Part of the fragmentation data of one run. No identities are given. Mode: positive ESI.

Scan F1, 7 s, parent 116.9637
peaks = [
    (70.0659,100),
    (71.0691,20)
]

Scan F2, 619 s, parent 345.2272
peaks = [
    (95.0863,100),
    (81.0707,90),
    (116.0712,87),
    (109.0654,85),
    (123.0809,84),
    (125.0966,77),
    (291.1963,72),
    (93.0706,68),
    (97.0655,67),
    (109.1018,67),
    (107.0862,64),
    (167.1071,64),
    (121.1017,64),
    (273.1858,55)
]

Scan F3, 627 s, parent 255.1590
peaks = [
    (219.1384,100),
    (159.1172,79),
    (238.1079,71),
    (81.0706,70),
    (147.0809,66),
    (163.1121,57),
    (93.0706,56),
    (107.0861,54),
    (201.1279,50),
    (145.1015,49),
    (135.0808,49),
    (95.0862,45),
    (173.1328,45),
    (119.0860,44)
]

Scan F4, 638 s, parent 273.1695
peaks = [
    (173.1330,100),
    (95.0862,86),
    (81.0707,85),
    (219.1386,84),
    (86.0972,75),
    (273.1671,72),
    (107.0861,65),
    (159.1172,65),
    (131.0860,62),
    (93.0705,61),
    (201.1280,61),
    (121.1016,59),
    (133.1016,59),
    (121.0652,57)
]

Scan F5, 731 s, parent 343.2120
peaks = [
    (289.1808,100),
    (123.0809,96),
    (95.0862,86),
    (121.1017,86),
    (97.0655,84),
    (81.0707,78),
    (271.1701,77),
    (116.0712,72),
    (261.1856,70),
    (119.0860,69),
    (139.1121,67),
    (125.0965,64),
    (109.1018,64),
    (107.0862,56)
]

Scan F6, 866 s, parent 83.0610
peaks = [
    (55.0552,100),
    (83.0610,40)
]

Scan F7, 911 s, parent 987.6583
peaks = [
    (149.0964,100),
    (175.1485,100),
    (109.1017,96),
    (441.3373,96),
    (451.3215,91),
    (189.1641,88),
    (95.0861,87),
    (159.1171,87),
    (201.1642,85),
    (217.1590,82),
    (187.1485,82),
    (135.1171,79),
    (233.1536,78),
    (161.1328,75)
]

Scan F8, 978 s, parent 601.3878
peaks = [
    (98.9847,100),
    (155.0471,24),
    (211.1098,12)
]

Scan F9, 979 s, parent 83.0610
peaks = [
    (55.0552,100),
    (83.0611,36),
    (71.9523,6)
]

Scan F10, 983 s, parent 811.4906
peaks = [
    (98.9847,100),
    (155.0471,26),
    (211.1098,11)
]

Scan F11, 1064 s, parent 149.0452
peaks = [
    (59.0501,100),
    (73.0656,97),
    (107.0862,91),
    (93.0706,86),
    (121.1013,59),
    (108.9046,54),
    (73.0767,46),
    (63.9352,37)
]

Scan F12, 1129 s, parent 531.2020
peaks = [
    (142.9386,100),
    (411.2527,37),
    (531.2006,30),
    (227.0764,7),
    (63.8963,5)
]

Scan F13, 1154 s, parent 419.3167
peaks = [
    (149.0237,100),
    (71.0864,56),
    (85.1019,31),
    (57.0709,25)
]

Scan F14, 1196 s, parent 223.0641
peaks = [
    (223.0636,100),
    (149.0237,84),
    (207.0334,24),
    (119.1504,20)
]

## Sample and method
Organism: Mus musculus
Mass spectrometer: Q-Exactive
Study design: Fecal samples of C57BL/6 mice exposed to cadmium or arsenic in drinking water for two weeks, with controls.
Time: 2 weeks exposure
Medium: drinking water
Method: nanoLC Q-Exactive positive DDA
Strain: C57BL/6
Material: feces
Project: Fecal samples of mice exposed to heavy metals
